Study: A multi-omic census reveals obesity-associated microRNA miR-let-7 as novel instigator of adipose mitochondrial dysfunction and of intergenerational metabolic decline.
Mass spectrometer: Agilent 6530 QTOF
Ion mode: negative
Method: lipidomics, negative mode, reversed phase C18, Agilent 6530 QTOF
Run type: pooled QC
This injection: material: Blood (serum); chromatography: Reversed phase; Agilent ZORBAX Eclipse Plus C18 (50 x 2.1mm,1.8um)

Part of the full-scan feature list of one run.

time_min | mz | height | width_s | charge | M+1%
4.80 | 441.253 | 2.5e3 | 7 | 1 | 27
4.80 | 359.188 | 2.5e3 | 7 | - | -
4.80 | 365.033 | 2.4e3 | 5 | - | -
4.80 | 627.018 | 2.4e3 | 8 | - | -
4.80 | 118.970 | 2.2e3 | 5 | - | -
4.80 | 176.056 | 2.1e3 | 7 | - | -
4.80 | 209.006 | 2.1e3 | 19 | - | -
4.80 | 128.035 | 2.0e3 | 7 | - | -
4.80 | 105.018 | 1.9e3 | 7 | - | -
4.80 | 365.264 | 1.9e3 | 19 | - | -
4.80 | 401.235 | 1.9e3 | 6 | - | -
4.80 | 335.220 | 1.9e3 | 18 | - | -
4.80 | 212.095 | 1.8e3 | 5 | - | -
4.80 | 455.014 | 1.6e3 | 7 | - | -
4.80 | 296.100 | 1.5e3 | 4 | - | -
4.80 | 446.371 | 1.5e3 | 10 | - | -
4.80 | 197.056 | 1.3e3 | 3 | - | -
4.80 | 633.035 | 1.3e3 | 9 | - | -
4.80 | 173.043 | 1.3e3 | 7 | - | -
4.80 | 160.975 | 1.3e3 | 9 | - | -
4.80 | 367.007 | 1.3e3 | 3 | - | -
4.80 | 703.006 | 1.2e3 | 9 | - | -
4.80 | 464.139 | 1.2e3 | 6 | - | -
4.80 | 240.980 | 1.2e3 | 4 | - | -
4.80 | 868.552 | 1.1e3 | 9 | - | -
4.80 | 493.374 | 1.1e3 | 4 | - | -
4.80 | 186.111 | 1.1e3 | 8 | - | -
4.80 | 737.523 | 1.1e3 | 5 | - | -
4.81 | 482.151 | 3.1e3 | 6 | - | -
4.81 | 421.157 | 3.1e3 | 9 | - | -
4.81 | 449.151 | 3.0e3 | 7 | - | -
4.81 | 423.131 | 3.0e3 | 3 | - | -
4.81 | 347.148 | 2.5e3 | 8 | - | -
4.81 | 855.540 | 2.2e3 | 5 | - | -
4.81 | 764.571 | 2.1e3 | 2 | - | -
4.81 | 378.105 | 2.1e3 | 2 | - | -
4.81 | 377.096 | 2.0e3 | 6 | - | -
4.81 | 130.944 | 2.0e3 | 9 | - | -
4.81 | 280.103 | 1.9e3 | 9 | - | -
4.81 | 292.028 | 1.9e3 | 4 | - | -
4.81 | 210.039 | 1.8e3 | 7 | - | -
4.81 | 621.001 | 1.8e3 | 10 | - | -
4.81 | 539.372 | 1.7e3 | 6 | - | -
4.81 | 382.136 | 1.7e3 | 7 | - | -
4.81 | 435.183 | 1.7e3 | 4 | - | -
4.81 | 421.218 | 1.6e3 | 9 | - | -
4.81 | 146.981 | 1.5e3 | 4 | - | -
4.81 | 321.212 | 1.5e3 | 4 | - | -
4.81 | 875.564 | 1.5e3 | 12 | - | -
4.81 | 449.001 | 1.5e3 | 7 | - | -
4.81 | 283.113 | 1.5e3 | 5 | - | -
4.81 | 583.383 | 1.4e3 | 6 | - | -
4.81 | 269.131 | 1.4e3 | 5 | - | -
4.81 | 402.146 | 1.4e3 | 2 | - | -
4.81 | 545.416 | 1.4e3 | 5 | - | -
4.81 | 100.040 | 1.2e3 | 9 | - | -
4.81 | 249.151 | 1.1e3 | 9 | - | -
4.81 | 776.557 | 1.1e3 | 7 | - | -
4.82 | 174.002 | 3.2e3 | 11 | - | -
4.82 | 335.035 | 3.0e3 | 10 | - | -
4.82 | 387.218 | 3.0e3 | 6 | - | -
4.82 | 551.032 | 2.8e3 | 8 | - | -
4.82 | 456.996 | 2.6e3 | 10 | - | -
4.82 | 297.084 | 2.5e3 | 8 | - | -
4.82 | 135.030 | 2.3e3 | 8 | - | -
4.82 | 161.047 | 2.3e3 | 6 | - | -
4.82 | 363.251 | 2.2e3 | 11 | - | -
4.82 | 359.004 | 2.2e3 | 8 | - | -
4.82 | 381.233 | 1.8e3 | 8 | - | -
4.82 | 363.324 | 1.8e3 | 7 | - | -
4.82 | 297.150 | 1.8e3 | 7 | - | -
4.82 | 856.555 | 1.7e3 | 3 | 1 | 70
4.82 | 376.178 | 1.6e3 | 5 | - | -
4.82 | 156.028 | 1.6e3 | 5 | - | -
4.82 | 403.126 | 1.6e3 | 7 | - | -
4.82 | 447.205 | 1.5e3 | 12 | - | -
4.82 | 329.019 | 1.1e3 | 5 | - | -
4.82 | 441.005 | 1.1e3 | 4 | - | -
4.83 | 557.456 | 2.8e3 | 22 | - | -
4.83 | 712.501 | 2.4e3 | 5 | 1 | 57
4.83 | 325.310 | 2.3e3 | 15 | - | -
4.83 | 113.989 | 2.1e3 | 11 | - | -
4.83 | 558.457 | 1.7e3 | 10 | - | -
4.83 | 884.559 | 1.7e3 | 9 | - | -
4.83 | 186.040 | 1.7e3 | 8 | - | -
4.83 | 226.000 | 1.3e3 | 4 | - | -
4.83 | 137.033 | 1.3e3 | 13 | - | -
4.83 | 253.142 | 1.3e3 | 11 | - | -
4.83 | 1440.859 | 1.2e3 | 4 | - | -
4.83 | 393.170 | 1.2e3 | 5 | - | -
4.83 | 258.057 | 1.1e3 | 5 | - | -
4.83 | 278.186 | 1.9e3 | 10 | - | -
4.83 | 431.175 | 1.5e3 | 3 | - | -
4.83 | 795.535 | 1.5e3 | 5 | - | -
4.83 | 240.975 | 1.3e3 | 13 | - | -
4.83 | 869.585 | 1.1e3 | 8 | - | -
4.84 | 579.405 | 1.4e3 | 21 | - | -
4.84 | 285.181 | 1.1e3 | 3 | - | -
4.85 | 269.091 | 2.2e3 | 4 | - | -
4.85 | 221.003 | 1.5e3 | 5 | - | -
4.85 | 115.031 | 1.4e3 | 6 | - | -
4.85 | 589.380 | 1.2e3 | 5 | - | -
4.86 | 797.536 | 2.5e3 | 4 | 1 | 52
4.86 | 220.083 | 1.7e3 | 8 | - | -
4.87 | 224.028 | 2.8e3 | 2 | - | -
4.87 | 672.521 | 1.1e3 | 5 | - | -
4.88 | 267.232 | 1.1e3 | 28 | - | -
4.88 | 475.212 | 1.8e3 | 20 | - | -
4.88 | 1036.566 | 1.2e3 | 7 | 1 | 71
4.89 | 850.560 | 2.0e3 | 11 | 1 | 56
4.89 | 575.431 | 1.6e3 | 9 | - | -
4.89 | 1002.569 | 1.6e3 | 12 | - | -
4.89 | 844.562 | 1.1e3 | 7 | 1 | 63
4.89 | 180.973 | 1.1e3 | 15 | - | -
4.90 | 826.560 | 2.9e3 | 7 | 1 | 53
4.90 | 954.566 | 2.5e3 | 7 | 1 | 51
4.90 | 737.504 | 2.5e3 | 4 | - | -
4.90 | 793.565 | 1.4e3 | 6 | - | -
4.90 | 794.541 | 1.1e3 | 15 | - | -
4.91 | 1030.559 | 1.1e3 | 3 | - | -
4.92 | 352.214 | 2.1e3 | 22 | - | -
4.92 | 1004.580 | 3.0e3 | 9 | 1 | 56
4.92 | 717.568 | 2.0e3 | 5 | - | -
4.92 | 766.535 | 1.7e3 | 11 | - | -
4.92 | 1086.584 | 1.4e3 | 10 | - | -
4.92 | 138.022 | 1.2e3 | 24 | - | -
4.93 | 269.246 | 2.2e3 | 11 | - | -
4.93 | 780.560 | 2.0e3 | 6 | 1 | 57
4.93 | 155.001 | 2.0e3 | 6 | - | -
4.93 | 363.252 | 1.6e3 | 2 | - | -
4.93 | 351.326 | 1.3e3 | 6 | - | -
4.93 | 998.563 | 1.2e3 | 11 | 1 | 77
4.94 | 761.565 | 2.8e3 | 8 | - | -
4.94 | 744.560 | 2.3e3 | 7 | 1 | 51
4.94 | 269.090 | 2.0e3 | 14 | - | -
4.94 | 288.012 | 1.4e3 | 3 | - | -
4.94 | 297.245 | 1.2e3 | 20 | - | -
4.94 | 894.556 | 1.1e3 | 5 | - | -
4.94 | 972.563 | 1.1e3 | 18 | - | -
4.96 | 282.251 | 2.5e3 | 28 | - | -
4.96 | 737.515 | 1.7e3 | 4 | - | -
4.97 | 994.580 | 1.5e3 | 7 | 1 | 71
4.97 | 895.570 | 1.5e3 | 7 | - | -
4.97 | 1028.580 | 3.1e3 | 7 | 1 | 68
4.97 | 871.574 | 2.3e3 | 6 | - | -
4.97 | 234.978 | 1.2e3 | 3 | - | -
4.97 | 1022.567 | 1.2e3 | 7 | 1 | 72
4.98 | 871.570 | 2.0e3 | 7 | - | -
4.98 | 891.582 | 1.6e3 | 14 | - | -
4.99 | 121.032 | 1.7e3 | 69 | - | -
5.00 | 1110.582 | 1.6e3 | 8 | 1 | 66
5.00 | 219.008 | 1.4e3 | 6 | - | -
5.01 | 224.026 | 3.1e3 | 13 | - | -
5.01 | 197.049 | 1.9e3 | 11 | - | -
5.01 | 285.182 | 1.6e3 | 12 | - | -
5.01 | 1052.577 | 1.5e3 | 9 | 1 | 69
5.02 | 415.306 | 1.6e3 | 90 | - | -
5.02 | 157.121 | 1.1e3 | 22 | - | -
5.02 | 570.508 | 2.6e3 | 6 | 1 | 42
5.02 | 253.034 | 2.1e3 | 7 | - | -
5.02 | 538.484 | 1.1e3 | 9 | - | -
5.03 | 439.378 | 2.0e3 | 15 | 1 | 32
5.03 | 388.030 | 1.6e3 | 12 | - | -
5.03 | 423.136 | 1.2e3 | 7 | - | -
5.03 | 778.559 | 1.2e3 | 6 | 1 | 48
5.04 | 101.003 | 2.3e3 | 8 | - | -
5.04 | 702.544 | 1.1e3 | 7 | - | -
5.05 | 852.574 | 1.9e3 | 7 | 1 | 70
5.05 | 464.016 | 1.1e3 | 13 | - | -
5.05 | 311.169 | 1.1e3 | 12 | - | -
5.05 | 376.105 | 1.1e3 | 4 | - | -
5.05 | 315.075 | 1.1e3 | 4 | - | -
5.05 | 983.017 | 1.1e3 | 13 | - | -
5.06 | 422.130 | 2.0e3 | 5 | - | -
5.06 | 353.208 | 1.5e3 | 27 | - | -
5.06 | 314.079 | 1.4e3 | 5 | - | -
5.06 | 430.155 | 1.4e3 | 10 | - | -
5.07 | 1138.573 | 1.3e3 | 4 | 1 | 58
5.07 | 718.483 | 1.1e3 | 9 | - | -
5.07 | 1062.584 | 2.5e3 | 4 | 1 | 64
5.07 | 726.936 | 1.7e3 | 4 | 2 | 53
5.07 | 1144.585 | 1.2e3 | 3 | 1 | 70
5.08 | 761.588 | 2.1e3 | 7 | - | -
5.08 | 217.122 | 2.0e3 | 3 | - | -
5.08 | 1056.568 | 1.8e3 | 5 | 1 | 74
5.08 | 568.492 | 1.7e3 | 6 | 1 | 48
5.09 | 212.099 | 1.4e3 | 13 | - | -
5.10 | 1656.137 | 1.9e3 | 5 | 1 | 104
5.10 | 171.134 | 1.8e3 | 22 | - | -
5.10 | 128.034 | 1.6e3 | 36 | - | -
5.10 | 694.481 | 1.3e3 | 5 | - | -
5.10 | 916.578 | 1.2e3 | 6 | - | -
5.11 | 155.002 | 2.6e3 | 23 | - | -
5.11 | 688.491 | 1.9e3 | 6 | 1 | 49
5.12 | 760.492 | 3.0e3 | 6 | 1 | 52
5.12 | 363.251 | 2.0e3 | 46 | - | -
5.12 | 821.568 | 1.3e3 | 7 | - | -
5.12 | 210.039 | 1.1e3 | 18 | - | -
5.12 | 219.006 | 1.1e3 | 9 | - | -
5.12 | 830.574 | 1.4e3 | 6 | 1 | 63
5.12 | 200.055 | 1.1e3 | 33 | - | -
5.13 | 844.557 | 1.2e3 | 3 | - | -
5.15 | 1480.887 | 1.3e3 | 8 | 1 | 90
5.15 | 232.976 | 1.2e3 | 21 | - | -
5.15 | 104.034 | 1.2e3 | 23 | - | -
5.16 | 877.598 | 2.7e3 | 7 | 1 | 45
5.16 | 335.221 | 1.7e3 | 7 | - | -
5.16 | 309.182 | 1.6e3 | 12 | - | -
5.17 | 901.590 | 3.1e3 | 13 | - | -
5.17 | 966.001 | 1.1e3 | 18 | - | -
5.17 | 135.030 | 2.0e3 | 13 | - | -
5.17 | 176.058 | 1.3e3 | 12 | - | -
5.18 | 850.560 | 3.2e3 | 7 | 1 | 56
5.18 | 778.540 | 1.6e3 | 9 | 1 | 58
5.18 | 872.583 | 1.6e3 | 6 | 1 | 64
5.18 | 700.570 | 1.4e3 | 6 | 1 | 52
5.19 | 113.073 | 1.5e3 | 5 | - | -
5.19 | 1670.137 | 1.4e3 | 5 | 1 | 105
5.20 | 105.018 | 1.2e3 | 18 | - | -
5.21 | 236.971 | 1.6e3 | 13 | - | -
5.21 | 902.594 | 1.2e3 | 16 | 1 | 63
5.21 | 421.330 | 1.9e3 | 11 | 1 | 33
5.22 | 292.033 | 1.8e3 | 13 | - | -
5.22 | 156.028 | 1.6e3 | 22 | - | -
5.22 | 1022.565 | 1.1e3 | 11 | - | -
5.23 | 998.565 | 2.0e3 | 8 | 1 | 65
5.23 | 750.508 | 1.1e3 | 4 | 1 | 44
5.24 | 143.990 | 1.5e3 | 5 | - | -
5.25 | 1028.581 | 1.4e3 | 10 | 1 | 61
5.26 | 791.552 | 1.7e3 | 5 | - | -
5.26 | 212.098 | 1.5e3 | 17 | - | -
5.26 | 981.586 | 1.3e3 | 5 | - | -
5.27 | 1004.581 | 2.7e3 | 7 | 1 | 66
5.27 | 287.993 | 1.7e3 | 4 | - | -
5.28 | 335.218 | 1.3e3 | 19 | - | -
5.28 | 219.005 | 1.3e3 | 32 | - | -
5.29 | 186.039 | 1.4e3 | 32 | - | -
5.29 | 341.116 | 1.2e3 | 4 | - | -
5.30 | 447.343 | 2.5e3 | 6 | 1 | 40
5.30 | 594.510 | 2.1e3 | 5 | 1 | 45
5.30 | 269.091 | 1.9e3 | 24 | - | -
5.30 | 309.177 | 1.8e3 | 15 | - | -
5.30 | 1626.162 | 1.5e3 | 16 | - | -
5.30 | 744.586 | 1.4e3 | 8 | 1 | 64
5.30 | 365.267 | 1.1e3 | 5 | - | -
5.31 | 655.529 | 3.1e3 | 6 | 1 | 45
5.31 | 926.599 | 2.7e3 | 4 | - | -
5.31 | 195.085 | 1.2e3 | 8 | - | -
5.31 | 896.571 | 2.7e3 | 14 | - | -
5.31 | 872.598 | 1.5e3 | 11 | - | -
5.31 | 876.582 | 1.2e3 | 11 | - | -
5.32 | 203.031 | 1.7e3 | 5 | - | -
5.32 | 656.531 | 1.3e3 | 6 | - | -
5.33 | 577.447 | 2.1e3 | 8 | 1 | 41
5.33 | 507.360 | 1.2e3 | 14 | - | -
5.34 | 792.856 | 1.5e3 | 8 | - | -
5.34 | 563.432 | 1.3e3 | 7 | - | -
5.35 | 217.122 | 1.9e3 | 8 | - | -
5.35 | 179.058 | 1.2e3 | 7 | - | -
5.36 | 852.581 | 1.6e3 | 7 | 1 | 50
5.36 | 1030.597 | 2.3e3 | 8 | 1 | 69
5.36 | 742.572 | 2.0e3 | 5 | - | -
5.36 | 733.498 | 2.0e3 | 4 | - | -
5.36 | 1024.580 | 1.5e3 | 9 | 1 | 59
5.36 | 288.011 | 1.5e3 | 4 | - | -
5.36 | 1650.162 | 1.3e3 | 10 | 1 | 88
5.36 | 319.233 | 1.2e3 | 8 | - | -
5.36 | 301.006 | 1.1e3 | 17 | - | -
5.37 | 920.566 | 1.9e3 | 8 | 1 | 70
5.38 | 657.543 | 2.4e3 | 7 | 1 | 54
5.38 | 221.015 | 1.2e3 | 6 | - | -
5.39 | 732.498 | 3.0e3 | 6 | 1 | 51
5.39 | 720.500 | 1.3e3 | 10 | 1 | 59
5.39 | 927.564 | 1.3e3 | 4 | - | -
5.39 | 850.551 | 1.1e3 | 2 | - | -
5.40 | 769.558 | 2.0e3 | 12 | - | -
5.40 | 1000.579 | 1.9e3 | 12 | 1 | 72
5.40 | 897.577 | 1.3e3 | 14 | - | -
5.40 | 668.510 | 1.3e3 | 6 | - | -
5.40 | 708.497 | 1.1e3 | 12 | 1 | 63
5.41 | 745.530 | 2.2e3 | 6 | - | -
5.41 | 1008.578 | 1.1e3 | 7 | - | -
5.41 | 579.393 | 1.3e3 | 10 | 1 | 60
5.41 | 1627.166 | 1.1e3 | 20 | - | -
5.42 | 101.005 | 1.8e3 | 16 | - | -
5.42 | 287.993 | 1.5e3 | 4 | - | -
5.43 | 734.512 | 1.8e3 | 9 | 1 | 58
5.43 | 269.245 | 1.7e3 | 13 | - | -
5.43 | 469.028 | 1.7e3 | 6 | - | -
5.44 | 1088.598 | 1.5e3 | 6 | - | -
5.44 | 545.016 | 1.1e3 | 4 | - | -
5.45 | 291.009 | 2.3e3 | 10 | - | -
5.45 | 225.005 | 1.9e3 | 14 | - | -
5.45 | 912.595 | 1.8e3 | 5 | - | -
5.45 | 297.085 | 1.1e3 | 13 | - | -
5.45 | 1082.583 | 1.1e3 | 13 | - | -
5.46 | 291.006 | 2.1e3 | 10 | - | -
5.46 | 770.519 | 1.8e3 | 8 | 1 | 63
5.46 | 579.400 | 1.3e3 | 6 | - | -
5.46 | 276.993 | 1.1e3 | 8 | - | -
5.47 | 815.626 | 2.2e3 | 5 | - | -
5.47 | 341.111 | 1.2e3 | 4 | - | -
5.48 | 203.029 | 1.8e3 | 36 | - | -
5.48 | 171.133 | 1.6e3 | 18 | - | -
5.48 | 1602.164 | 1.4e3 | 7 | 1 | 85
5.50 | 800.581 | 1.6e3 | 7 | 1 | 62
5.50 | 903.604 | 1.6e3 | 12 | - | -
5.50 | 217.163 | 1.2e3 | 4 | - | -
5.50 | 746.529 | 2.5e3 | 13 | - | -
5.50 | 796.548 | 1.5e3 | 12 | 1 | 54
5.51 | 155.004 | 2.3e3 | 8 | - | -
5.52 | 802.594 | 2.3e3 | 7 | - | -
5.52 | 1660.170 | 1.8e3 | 7 | - | -
5.52 | 202.033 | 1.1e3 | 5 | - | -
5.53 | 983.015 | 1.2e3 | 28 | - | -
5.54 | 977.584 | 2.0e3 | 12 | - | -
5.54 | 217.122 | 1.9e3 | 6 | - | -
5.55 | 212.099 | 1.3e3 | 16 | - | -
5.55 | 195.085 | 1.5e3 | 9 | - | -
5.55 | 1059.588 | 1.1e3 | 13 | - | -
5.56 | 520.907 | 1.8e3 | 5 | - | -
5.56 | 856.595 | 1.7e3 | 7 | - | -
5.56 | 186.039 | 1.6e3 | 9 | - | -
5.56 | 803.605 | 1.3e3 | 11 | - | -
5.57 | 300.010 | 1.9e3 | 65 | - | -
5.57 | 1661.172 | 1.6e3 | 8 | 1 | 59
5.57 | 876.553 | 1.3e3 | 8 | 1 | 64
5.57 | 928.530 | 1.2e3 | 5 | 1 | 50
5.58 | 466.308 | 1.3e3 | 21 | - | -
5.58 | 409.402 | 1.1e3 | 17 | - | -
5.59 | 916.594 | 1.4e3 | 15 | - | -
5.60 | 841.605 | 2.7e3 | 7 | - | -
5.60 | 155.004 | 2.3e3 | 4 | - | -
5.60 | 202.040 | 1.2e3 | 7 | - | -
5.60 | 165.041 | 1.1e3 | 7 | - | -
5.60 | 1058.584 | 2.1e3 | 14 | - | -
5.60 | 288.025 | 1.7e3 | 8 | - | -
5.60 | 269.242 | 1.4e3 | 6 | - | -
5.61 | 225.060 | 1.3e3 | 5 | - | -
5.61 | 435.345 | 1.1e3 | 12 | - | -
5.62 | 313.078 | 2.0e3 | 6 | 1 | 36
5.62 | 908.597 | 1.5e3 | 7 | 1 | 53
5.62 | 294.180 | 1.5e3 | 22 | - | -
5.62 | 195.991 | 1.2e3 | 15 | - | -
5.62 | 575.431 | 1.1e3 | 6 | 1 | 55
5.63 | 1064.600 | 2.4e3 | 8 | 1 | 62
5.63 | 225.004 | 2.3e3 | 12 | - | -
5.63 | 453.393 | 2.2e3 | 19 | 1 | 37
5.64 | 340.125 | 1.4e3 | 13 | - | -
5.64 | 321.004 | 1.1e3 | 5 | - | -
5.65 | 150.999 | 2.0e3 | 34 | - | -
5.65 | 644.530 | 1.9e3 | 5 | - | -
5.65 | 563.465 | 1.4e3 | 7 | - | -
5.65 | 1140.588 | 1.3e3 | 14 | 1 | 74
5.65 | 138.020 | 1.1e3 | 43 | - | -
5.65 | 856.606 | 2.6e3 | 12 | 1 | 53
5.65 | 373.011 | 1.8e3 | 9 | - | -
5.65 | 475.211 | 1.6e3 | 15 | - | -
5.66 | 113.072 | 2.1e3 | 42 | - | -
5.66 | 209.004 | 1.7e3 | 12 | - | -
5.66 | 309.176 | 1.7e3 | 9 | - | -
5.66 | 335.034 | 1.5e3 | 9 | - | -
5.66 | 195.081 | 1.5e3 | 7 | - | -
5.66 | 880.606 | 1.4e3 | 14 | 1 | 54
5.67 | 469.028 | 3.0e3 | 9 | - | -
5.67 | 253.032 | 1.9e3 | 13 | - | -
5.67 | 422.130 | 1.7e3 | 9 | 1 | 46
5.67 | 551.030 | 1.2e3 | 8 | - | -
5.67 | 180.973 | 1.1e3 | 10 | - | -
5.67 | 627.017 | 1.1e3 | 9 | - | -
5.67 | 297.081 | 1.1e3 | 11 | - | -
5.68 | 276.993 | 2.3e3 | 6 | - | -
5.68 | 538.999 | 1.1e3 | 10 | - | -
5.69 | 1483.904 | 2.3e3 | 6 | 1 | 44
5.69 | 780.518 | 2.1e3 | 6 | 1 | 52
5.69 | 179.057 | 1.6e3 | 22 | - | -
5.69 | 116.972 | 1.6e3 | 12 | - | -
5.69 | 776.562 | 1.3e3 | 6 | - | -
5.69 | 401.136 | 1.2e3 | 9 | - | -
5.70 | 545.015 | 2.0e3 | 9 | - | -
5.70 | 798.529 | 1.6e3 | 8 | - | -
5.70 | 297.242 | 1.1e3 | 3 | - | -
5.70 | 992.524 | 1.9e3 | 5 | 1 | 47
5.70 | 341.112 | 1.8e3 | 12 | - | -
5.70 | 61.989 | 1.6e3 | 11 | - | -
5.70 | 858.542 | 1.5e3 | 4 | - | -
5.70 | 353.209 | 1.4e3 | 22 | - | -
5.71 | 248.961 | 2.3e3 | 31 | - | -
5.71 | 1482.905 | 2.3e3 | 6 | - | -
5.71 | 489.281 | 2.0e3 | 17 | - | -
5.71 | 902.583 | 1.3e3 | 5 | - | -
5.72 | 910.524 | 2.7e3 | 4 | - | -
5.72 | 306.026 | 2.6e3 | 13 | - | -
5.72 | 269.090 | 2.2e3 | 10 | - | -
5.72 | 269.246 | 2.0e3 | 18 | - | -
5.72 | 753.525 | 1.1e3 | 6 | - | -
5.73 | 101.002 | 2.1e3 | 23 | - | -
5.74 | 876.611 | 2.8e3 | 8 | 1 | 64
5.74 | 778.593 | 2.5e3 | 6 | 1 | 43
5.74 | 1090.617 | 2.1e3 | 7 | 1 | 75
